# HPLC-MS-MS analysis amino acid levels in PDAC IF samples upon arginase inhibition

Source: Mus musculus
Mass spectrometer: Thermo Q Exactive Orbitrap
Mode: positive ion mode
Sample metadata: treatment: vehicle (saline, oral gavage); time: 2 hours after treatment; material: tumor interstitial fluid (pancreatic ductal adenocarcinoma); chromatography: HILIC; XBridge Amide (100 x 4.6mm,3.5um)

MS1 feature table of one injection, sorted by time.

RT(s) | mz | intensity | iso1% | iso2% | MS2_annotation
182 | 114.0661 | 2.4e6 | - | - |
182 | 95.0603 | 1.4e6 | - | - | C5H7N2+
185 | 81.0447 | 4.9e6 | - | - |
198 | 114.0661 | 2.4e6 | - | - |
200 | 458.4196 | 8.3e6 | 28 | 5 | C27H56NO4+
200 | 430.3888 | 3.2e6 | 24 | - | C25H52NO4+
200 | 338.3413 | 1.5e6 | 21 | 3 |
201 | 399.2470 | 6.0e6 | 16 | 2 |
201 | 457.3028 | 8.6e5 | 22 | - |
203 | 64.0159 | 4.6e6 | 2 | - |
203 | 79.9896 | 3.1e6 | 2 | 8 |
203 | 105.0422 | 2.4e6 | 5 | - |
204 | 393.2854 | 1.0e8 | 23 | 3 |
204 | 414.2148 | 4.5e7 | - | - |
204 | 434.3116 | 4.2e7 | 24 | 3 | C23H40N5O3+
204 | 376.2586 | 1.7e7 | 21 | 3 |
204 | 376.3415 | 6.8e6 | 22 | 3 |
204 | 359.3150 | 2.8e6 | 22 | - |
204 | 386.2086 | 1.8e6 | 26 | - |
204 | 397.2708 | 9.0e5 | 24 | - |
204 | 418.3520 | 8.5e5 | 22 | - |
205 | 398.2407 | 2.4e7 | - | - |
205 | 83.0603 | 1.4e7 | - | - |
207 | 373.2943 | 8.8e6 | 23 | 2 |
207 | 355.2837 | 7.3e6 | 25 | 2 |
208 | 432.2370 | 2.2e8 | 28 | 4 |
208 | 415.2109 | 2.2e8 | 27 | 4 |
208 | 453.1664 | 1.2e8 | 27 | 5 |
208 | 390.3209 | 3.4e7 | 22 | 2 | C21H44NO5+
208 | 437.1924 | 2.4e7 | 26 | 4 |
208 | 83.0602 | 1.3e7 | - | - |
208 | 411.2502 | 8.3e6 | 23 | 6 |
208 | 281.1379 | 8.1e6 | 17 | 2 |
208 | 119.0854 | 7.9e6 | 11 | - |
208 | 395.2761 | 4.9e6 | 22 | 2 |
208 | 135.0802 | 4.4e6 | 8 | - |
208 | 397.2001 | 1.6e6 | 29 | - |
208 | 295.1171 | 1.5e6 | 18 | - |
208 | 431.3472 | 1.3e6 | 23 | 60 |
208 | 348.3101 | 1.1e6 | 23 | - |
208 | 299.1484 | 8.4e5 | 22 | - |
209 | 375.3100 | 1.8e6 | 19 | - |
209 | 362.2895 | 1.2e6 | 20 | - |
209 | 357.2994 | 1.1e6 | 33 | - |
211 | 415.3402 | 1.1e6 | 25 | - |
212 | 473.2636 | 4.7e7 | 28 | 5 |
212 | 404.2063 | 3.0e7 | 24 | 4 | C22H30NO6+
212 | 387.1923 | 1.6e7 | 19 | 3 |
212 | 83.0602 | 1.6e7 | - | - |
212 | 404.2185 | 1.6e7 | 21 | 7 |
212 | 387.1798 | 9.4e6 | 23 | 3 |
212 | 450.3779 | 9.0e6 | 24 | 4 |
212 | 471.3072 | 1.6e6 | 22 | 22 |
212 | 384.3830 | 1.3e6 | 26 | - |
212 | 274.0836 | 1.3e6 | 12 | - |
212 | 455.3329 | 1.1e6 | 30 | - |
214 | 425.1353 | 1.6e7 | 23 | 5 |
214 | 425.1481 | 4.2e6 | 22 | 11 |
214 | 409.1745 | 2.8e6 | 20 | 4 |
214 | 409.1614 | 2.5e6 | 26 | 4 |
214 | 422.3468 | 1.6e6 | 19 | - |
214 | 225.1958 | 8.7e5 | - | - |
215 | 81.0446 | 4.8e6 | - | - |
215 | 114.0660 | 2.8e6 | - | - |
215 | 297.1327 | 1.3e6 | 19 | - |
215 | 448.3366 | 9.6e5 | 50 | - |
216 | 445.2324 | 8.4e6 | 26 | 4 |
216 | 228.1955 | 7.6e6 | 14 | 1 |
216 | 445.2453 | 6.6e6 | 24 | 6 |
216 | 431.2057 | 1.6e6 | - | - |
216 | 470.3494 | 1.4e6 | 60 | - |
216 | 372.2925 | 1.2e6 | - | - |
216 | 492.3625 | 1.1e6 | 59 | - |
218 | 448.2319 | 1.5e6 | 28 | - |
219 | 344.2612 | 2.0e6 | 20 | - |
219 | 214.1798 | 1.7e6 | 12 | - |
220 | 316.3204 | 1.2e6 | 20 | - |
220 | 420.2011 | 1.0e6 | 26 | - |
222 | 288.2893 | 1.6e6 | 18 | - |
231 | 358.3672 | 4.5e6 | 24 | 3 | C22H48NO2+
232 | 181.0281 | 3.7e6 | - | - |
234 | 326.3776 | 1.3e6 | 21 | 2 | C22H48N+
237 | 360.3618 | 2.1e6 | 25 | - |
238 | 332.3306 | 1.5e7 | 25 | 3 | C23H42N [M]+
238 | 298.3464 | 2.4e6 | 20 | - |
240 | 83.0603 | 1.3e7 | - | - |
240 | 304.2994 | 1.2e7 | 22 | 2 |
240 | 81.0447 | 3.9e6 | - | - |
240 | 114.0661 | 2.3e6 | - | - |
240 | 467.2482 | 2.0e6 | 23 | - |
240 | 270.3152 | 9.6e5 | 15 | - |
240 | 288.2893 | 8.9e5 | 19 | - |
241 | 387.2134 | 2.2e8 | 17 | 3 |
241 | 425.1691 | 4.4e7 | 17 | 6 |
241 | 445.2665 | 1.7e7 | 19 | 3 |
241 | 409.1953 | 1.4e7 | 16 | 3 |
241 | 284.3308 | 6.1e6 | 17 | 2 |
241 | 463.1251 | 4.4e6 | 16 | 15 |
241 | 483.2223 | 3.7e6 | 19 | 6 |
241 | 447.1511 | 3.4e6 | 17 | 7 |
241 | 342.2480 | 1.9e6 | 16 | - |
241 | 300.2892 | 1.8e6 | 18 | - |
241 | 363.1775 | 1.2e6 | 16 | 6 |
241 | 386.2746 | 9.4e5 | 25 | - |
242 | 496.3389 | 2.6e7 | 21 | 2 | LPC 16:0, C24H50NO7P [M+H]+
242 | 426.3570 | 1.4e6 | 26 | - |
242 | 256.2996 | 1.4e6 | 18 | - |
242 | 400.3413 | 1.3e6 | 30 | - |
242 | 198.0523 | 1.1e6 | 8 | - |
242 | 428.3726 | 8.7e5 | 27 | - |
242 | 424.3412 | 8.4e5 | 33 | - |
242 | 448.3412 | 8.2e5 | 28 | - |
244 | 132.1018 | 2.3e6 | - | - | C6H14NO2+
244 | 146.1650 | 2.1e6 | - | - |
244 | 230.2475 | 1.2e6 | 16 | - |
244 | 305.1355 | 1.0e6 | 13 | 8 |
247 | 222.0546 | 4.5e6 | 8 | - |
247 | 140.0015 | 1.5e6 | 5 | - |
247 | 199.0387 | 1.2e6 | 8 | - |
248 | 181.0281 | 1.5e7 | 6 | 1 |
248 | 83.0603 | 1.1e7 | - | - |
248 | 146.1650 | 2.9e6 | 7 | - |
248 | 241.0492 | 2.0e6 | 8 | - |
248 | 165.0507 | 1.7e6 | 10 | 12 |
248 | 222.0047 | 1.6e6 | 6 | - |
248 | 200.0227 | 1.5e6 | 6 | - |
248 | 203.2228 | 1.4e6 | 10 | - |
248 | 237.9786 | 1.3e6 | 6 | 9 |
248 | 199.0010 | 1.0e6 | - | - |
249 | 245.2333 | 1.2e6 | 12 | - |
251 | 79.9896 | 2.4e6 | - | - |
252 | 81.0447 | 3.4e6 | - | - |
252 | 132.1018 | 2.6e6 | - | - | C6H14NO2+
252 | 90.0549 | 1.3e6 | - | - |
254 | 136.9400 | 2.8e6 | - | - |
260 | 239.0788 | 5.1e6 | 7 | 1 |
260 | 81.0447 | 3.6e6 | - | - |
260 | 120.9661 | 1.5e6 | - | - |
260 | 118.0861 | 1.2e6 | - | - | C5H12NO2+
262 | 247.1662 | 1.0e6 | 12 | - |
264 | 114.0661 | 2.4e6 | - | - |
270 | 114.0661 | 2.5e6 | - | - |
270 | 291.1200 | 9.4e5 | - | - |
271 | 192.1592 | 2.8e7 | - | - | Triisopropanolamine, C9H21NO3 [M+H]+
271 | 214.1411 | 2.1e6 | 9 | - |
273 | 83.0603 | 1.1e7 | - | - |
276 | 277.1043 | 1.5e6 | 11 | 6 |
276 | 321.1303 | 9.7e5 | 11 | 6 |
278 | 83.0602 | 1.3e7 | - | - |
278 | 81.0447 | 4.6e6 | - | - |
284 | 83.0603 | 1.3e7 | - | - |
286 | 193.1625 | 2.7e6 | 2 | - |
286 | 118.0861 | 1.1e6 | - | - | C5H12NO2+
287 | 132.1018 | 2.3e6 | - | - |
293 | 285.2280 | 4.5e6 | 13 | 1 |
303 | 81.0447 | 4.9e6 | - | - |
308 | 139.9145 | 1.3e6 | - | - |
309 | 79.9896 | 7.6e6 | 2 | 9 |
311 | 112.8956 | 3.2e6 | - | - |
311 | 114.8929 | 1.4e6 | - | - |
311 | 96.9217 | 1.0e6 | - | - |
312 | 64.0159 | 4.1e6 | 2 | - |
312 | 105.0422 | 3.4e6 | 4 | - |
312 | 122.0810 | 1.3e6 | 3 | - |
312 | 199.0009 | 9.2e5 | - | - |
314 | 358.3672 | 3.4e6 | 22 | 31 |
314 | 346.3308 | 9.7e5 | 21 | 8 |
315 | 192.1592 | 4.6e7 | 9 | - | Triisopropanolamine, C9H21NO3 [M+H]+
315 | 300.2891 | 2.7e6 | 17 | - |
315 | 253.1642 | 8.4e5 | - | - |
315 | 270.1907 | 8.3e5 | - | - |
316 | 387.2133 | 1.6e8 | 18 | 3 |
316 | 425.1692 | 1.6e7 | 17 | 6 |
316 | 304.2993 | 8.7e6 | 24 | 2 |
316 | 332.3305 | 7.9e6 | 23 | 3 |
316 | 284.3307 | 6.7e6 | 19 | - |
316 | 230.2475 | 5.1e6 | 16 | - |
316 | 256.2996 | 2.4e6 | 21 | - |
316 | 302.3048 | 2.0e6 | 19 | - |
316 | 258.2788 | 1.2e6 | 15 | - |
316 | 298.3463 | 1.1e6 | 18 | - |
316 | 370.2582 | 1.0e6 | 17 | 45 |
316 | 228.2682 | 9.9e5 | 14 | - |
318 | 400.3411 | 6.9e6 | 23 | - |
318 | 426.3569 | 4.7e6 | 28 | - |
318 | 409.1951 | 4.2e6 | 17 | 3 |
318 | 424.3413 | 4.1e6 | 27 | - |
318 | 448.3411 | 2.7e6 | 29 | - |
318 | 428.3726 | 2.2e6 | 25 | - |
318 | 256.1751 | 2.0e6 | 9 | - |
318 | 300.2012 | 2.0e6 | 13 | - |
318 | 239.1485 | 2.0e6 | 9 | - |
318 | 344.2272 | 1.8e6 | 17 | - |
318 | 388.2517 | 1.2e6 | 18 | - |
318 | 365.1565 | 1.2e6 | 13 | 5 |
318 | 432.2793 | 1.0e6 | 21 | - |
318 | 453.2085 | 9.2e5 | 14 | - |
318 | 409.1825 | 8.6e5 | 18 | - |
319 | 445.2664 | 6.0e6 | 19 | 3 |
319 | 195.1224 | 1.8e6 | 8 | - |
319 | 398.3254 | 1.8e6 | 24 | - |
319 | 277.1044 | 1.5e6 | 11 | 8 |
319 | 463.1249 | 1.3e6 | 19 | 14 |
319 | 230.1149 | 1.0e6 | 10 | 7 |
319 | 321.1304 | 9.9e5 | 12 | 7 |
319 | 233.0782 | 8.4e5 | 9 | 6 |
319 | 483.2223 | 8.2e5 | 19 | 7 |
321 | 214.1410 | 1.9e6 | 9 | - |
321 | 233.2008 | 1.9e6 | 15 | - |
322 | 123.0551 | 4.0e7 | 7 | - |
322 | 227.1750 | 3.2e7 | 12 | 1 |
322 | 83.0602 | 1.5e7 | - | - |
322 | 265.1310 | 9.1e6 | 12 | 6 |
322 | 95.0602 | 1.5e6 | - | - |
322 | 396.3099 | 8.7e5 | 22 | - |
324 | 285.2280 | 2.2e7 | 15 | 1 |
324 | 249.1570 | 5.0e6 | 13 | 1 |
324 | 114.0661 | 2.5e6 | - | - |
325 | 189.0521 | 1.0e6 | 6 | 7 |
326 | 372.3100 | 1.8e6 | 21 | 2 |
328 | 83.0602 | 1.4e7 | - | - |
328 | 136.9400 | 1.8e6 | - | - |
328 | 329.3156 | 1.5e6 | 19 | - |
332 | 370.2944 | 1.4e6 | 23 | - | C21H40NO4+
334 | 398.3116 | 5.7e6 | 20 | 2 |
334 | 81.0447 | 4.7e6 | - | - |
334 | 340.2588 | 3.9e6 | 18 | - |
334 | 362.2407 | 3.1e6 | 18 | 2 |
334 | 378.2145 | 2.4e6 | 17 | 5 |
334 | 343.2948 | 1.2e6 | 18 | 2 | C19H39N2O3+
335 | 83.0602 | 1.3e7 | - | - |
338 | 466.3284 | 9.5e5 | 22 | 3 |
339 | 368.2787 | 8.5e5 | 23 | - |
344 | 353.2315 | 2.8e6 | 21 | 2 | C20H33O5+
347 | 438.2972 | 2.8e6 | 20 | 3 | LPE O-16:1, C21H44NO6P [M+H]+
348 | 496.3389 | 1.3e8 | 25 | 3 | LPC 16:0, C24H50NO7P [M+H]+
348 | 123.0551 | 1.6e6 | - | - |
350 | 83.0602 | 1.4e7 | - | - |
350 | 491.2988 | 1.1e7 | 27 | 6 |
350 | 482.3598 | 3.9e6 | 28 | 4 |
350 | 482.3237 | 3.7e6 | 26 | 4 |
350 | 494.3235 | 3.0e6 | 23 | - |
351 | 453.3428 | 1.0e7 | 26 | 3 | C24H45N4O4+
351 | 301.2844 | 4.3e6 | 18 | 1 |
351 | 470.3694 | 1.9e6 | 24 | 5 |
351 | 300.1986 | 8.7e5 | 16 | 4 |
351 | 480.3080 | 8.5e5 | 30 | - |
352 | 478.2921 | 8.4e5 | 26 | - |
354 | 475.3247 | 1.5e7 | 26 | 4 |
354 | 130.1589 | 6.4e6 | 8 | - |
354 | 454.2922 | 2.8e6 | 22 | 4 |
357 | 228.1743 | 3.4e6 | 16 | 2 |
358 | 314.2319 | 9.9e5 | 18 | - |
360 | 81.0447 | 4.0e6 | - | - |
361 | 153.0657 | 9.6e5 | 6 | - |
363 | 132.1017 | 2.3e6 | - | - |
363 | 136.9400 | 2.0e6 | - | - |
363 | 199.0385 | 1.3e6 | - | - |
363 | 90.0549 | 1.3e6 | - | - |
363 | 165.0507 | 1.2e6 | - | - |
364 | 181.0281 | 1.2e7 | - | - |
364 | 208.1540 | 2.5e6 | 8 | - | C9H22NO4+
364 | 331.1509 | 1.5e6 | 11 | - |
364 | 155.1540 | 1.4e6 | 9 | - |
364 | 222.0047 | 1.2e6 | - | - |
364 | 310.2006 | 9.4e5 | 19 | - |
364 | 237.9785 | 9.3e5 | - | - |
365 | 79.9896 | 2.6e6 | - | - |
365 | 288.2164 | 1.0e6 | - | - |
368 | 132.1017 | 2.2e6 | - | - |
368 | 114.0661 | 2.0e6 | - | - |
370 | 467.1795 | 1.1e8 | 18 | 4 |
370 | 484.2062 | 2.5e7 | 18 | 3 | C16H40NO11P2+
370 | 489.1617 | 8.8e6 | 17 | 4 | C16H36NaO11P2+
371 | 222.0547 | 3.2e6 | 9 | - |
371 | 353.2315 | 1.3e6 | 22 | - |
373 | 165.0507 | 1.1e6 | 11 | - |
374 | 203.1500 | 9.0e5 | 8 | - |
377 | 61.0398 | 2.4e6 | - | - |
377 | 167.0789 | 2.0e6 | 6 | - |
378 | 79.9896 | 3.3e6 | 2 | 10 |
378 | 183.0529 | 3.2e6 | - | - |
378 | 202.1799 | 2.0e6 | 10 | - |
378 | 102.0661 | 9.6e5 | - | - |
380 | 146.1650 | 9.3e6 | 8 | - | spermidine, C7H19N3 [M+H]+
380 | 61.0398 | 7.1e6 | 1 | - |
380 | 200.0340 | 6.4e6 | 5 | 1 |
380 | 215.2227 | 4.5e6 | - | - | C11H27N4+
380 | 105.0422 | 2.4e6 | 5 | - |
380 | 90.0549 | 1.3e6 | - | - |
380 | 129.1385 | 1.2e6 | - | - |
381 | 219.0397 | 2.2e6 | 7 | - |
381 | 102.0661 | 1.5e6 | 4 | - |
381 | 121.0395 | 1.3e6 | - | - |
381 | 111.5367 | 1.1e6 | - | - |
383 | 241.0603 | 1.5e6 | 7 | - |
383 | 203.0623 | 8.6e5 | 10 | 13 |
384 | 260.1853 | 3.1e6 | 12 | - |
384 | 247.1662 | 2.2e6 | - | - |
387 | 61.0398 | 3.9e6 | - | - |
387 | 118.0861 | 1.1e6 | - | - | C5H12NO2+
390 | 83.0603 | 6.8e6 | - | - |
393 | 222.1155 | 2.2e6 | 8 | 4 |
393 | 158.1650 | 1.6e6 | 7 | - |
394 | 257.2332 | 1.4e6 | - | - |
394 | 178.1337 | 9.0e5 | 11 | - |
396 | 181.0281 | 1.2e7 | 6 | 1 |
396 | 122.0810 | 8.5e5 | - | - |
397 | 237.9785 | 1.3e6 | - | - |
397 | 118.0861 | 1.2e6 | - | - | C5H12NO2+
398 | 203.2228 | 8.7e6 | 9 | - |
398 | 245.2332 | 6.0e6 | 12 | 2 |
398 | 136.9401 | 3.7e6 | 2 | 15 |
398 | 79.9896 | 3.0e6 | - | - |
398 | 64.0159 | 3.0e6 | 2 | - |
398 | 211.2729 | 9.9e5 | 10 | - |
400 | 175.0015 | 9.0e6 | 5 | 6 |
400 | 120.9661 | 2.2e6 | - | - |
400 | 278.9551 | 8.3e5 | 6 | 9 |
401 | 137.0457 | 4.0e7 | 0 | 4 |
401 | 172.1191 | 8.9e6 | 6 | - |
401 | 159.0275 | 3.9e6 | 5 | 5 |
401 | 152.0219 | 3.6e6 | 4 | 6 |
401 | 136.0481 | 2.8e6 | 5 | 76 |
401 | 222.0047 | 2.1e6 | 6 | - |
401 | 104.9922 | 1.6e6 | - | - |
403 | 114.0661 | 2.2e7 | 4 | - |
403 | 200.1391 | 7.1e6 | 9 | - |
403 | 241.0492 | 2.6e6 | 8 | - |
403 | 200.0228 | 2.5e6 | - | - |
403 | 165.0507 | 2.0e6 | 3 | 12 |
403 | 227.1247 | 2.0e6 | - | - |
403 | 140.0016 | 1.4e6 | - | - |
404 | 142.0861 | 7.0e6 | 7 | - |
404 | 246.1697 | 6.6e6 | 12 | 4 |
404 | 195.0987 | 4.7e6 | 7 | - |
404 | 112.8956 | 1.6e6 | - | - |
404 | 153.0899 | 1.5e6 | - | - |
404 | 117.1133 | 1.3e6 | - | - |
404 | 302.1956 | 1.3e6 | 13 | - |
404 | 96.9217 | 1.3e6 | - | - |
404 | 194.1174 | 1.2e6 | - | - |
404 | 250.1043 | 1.2e6 | - | - |
404 | 124.0868 | 9.0e5 | 5 | - |
411 | 150.1123 | 1.3e7 | 6 | - |
415 | 158.1537 | 1.2e6 | 8 | - |
415 | 112.0504 | 1.0e6 | 4 | - |
418 | 232.1539 | 1.5e7 | 12 | 1 | CAR 4:0, C11H21NO4 [M+H]+
421 | 166.0859 | 1.7e6 | - | - |
424 | 137.0456 | 1.4e7 | 5 | - |
424 | 269.0877 | 7.1e6 | 10 | - |
424 | 160.1330 | 2.4e6 | 9 | - |
424 | 134.0269 | 2.2e6 | 4 | 4 |
425 | 307.0433 | 6.2e6 | 10 | 7 |
425 | 327.1404 | 5.3e6 | 10 | - |
425 | 64.0159 | 3.0e6 | 3 | - |
425 | 291.0694 | 1.2e6 | 12 | - |
427 | 205.0968 | 4.3e7 | 12 | - | Tryptophan, C11H12N2O2 [M+H]+
427 | 188.0703 | 1.2e7 | 12 | 1 |
427 | 117.1133 | 1.1e6 | - | - |
428 | 176.1131 | 1.4e8 | - | - |
428 | 166.0860 | 1.0e8 | 10 | - | C9H11NO2 [M+H]+
428 | 129.1045 | 2.1e7 | - | - |
428 | 120.0806 | 1.3e7 | 10 | - |
428 | 175.1100 | 1.1e7 | - | - |
428 | 90.0549 | 1.7e6 | - | - |
428 | 128.1012 | 1.3e6 | - | - |
430 | 83.0603 | 6.9e6 | - | - |
430 | 220.1175 | 3.1e6 | 11 | - |
431 | 96.9217 | 1.1e6 | - | - |
431 | 242.0995 | 8.9e5 | - | - |
432 | 132.1018 | 1.8e8 | 0 | - |
432 | 133.1051 | 1.2e7 | 2 | - |
432 | 86.0964 | 9.9e6 | 5 | - |
432 | 138.1156 | 5.2e6 | - | - |
432 | 173.1282 | 1.3e6 | 9 | - |
432 | 112.8956 | 1.0e6 | - | - |
432 | 139.1129 | 9.0e5 | - | - |
434 | 153.0899 | 1.2e6 | - | - |
435 | 86.0963 | 1.0e7 | 5 | - |
435 | 150.9765 | 1.4e6 | - | - |
435 | 122.0810 | 1.3e6 | 5 | - |
435 | 201.0518 | 1.1e6 | 11 | - |
435 | 374.1928 | 1.0e6 | 17 | - |
437 | 265.0807 | 3.4e6 | 7 | 4 |
437 | 281.0545 | 3.1e6 | 8 | 15 |
437 | 247.1662 | 1.3e6 | 16 | - |
437 | 135.0026 | 1.3e6 | - | - |
437 | 303.0363 | 1.0e6 | - | - |
438 | 114.0661 | 2.4e6 | - | - |
438 | 302.1452 | 1.6e6 | 10 | - |
440 | 218.1383 | 2.9e7 | 11 | 1 |
440 | 243.0988 | 1.8e7 | 8 | 2 |
440 | 244.0924 | 4.0e6 | 9 | - |
440 | 202.1183 | 3.5e6 | 7 | - |
440 | 158.1649 | 2.0e6 | 7 | - |
440 | 134.1173 | 1.9e6 | 6 | - |
440 | 112.0504 | 1.4e6 | 5 | 6 |
440 | 266.0743 | 1.3e6 | 10 | - |
440 | 118.1225 | 9.6e5 | 6 | - |
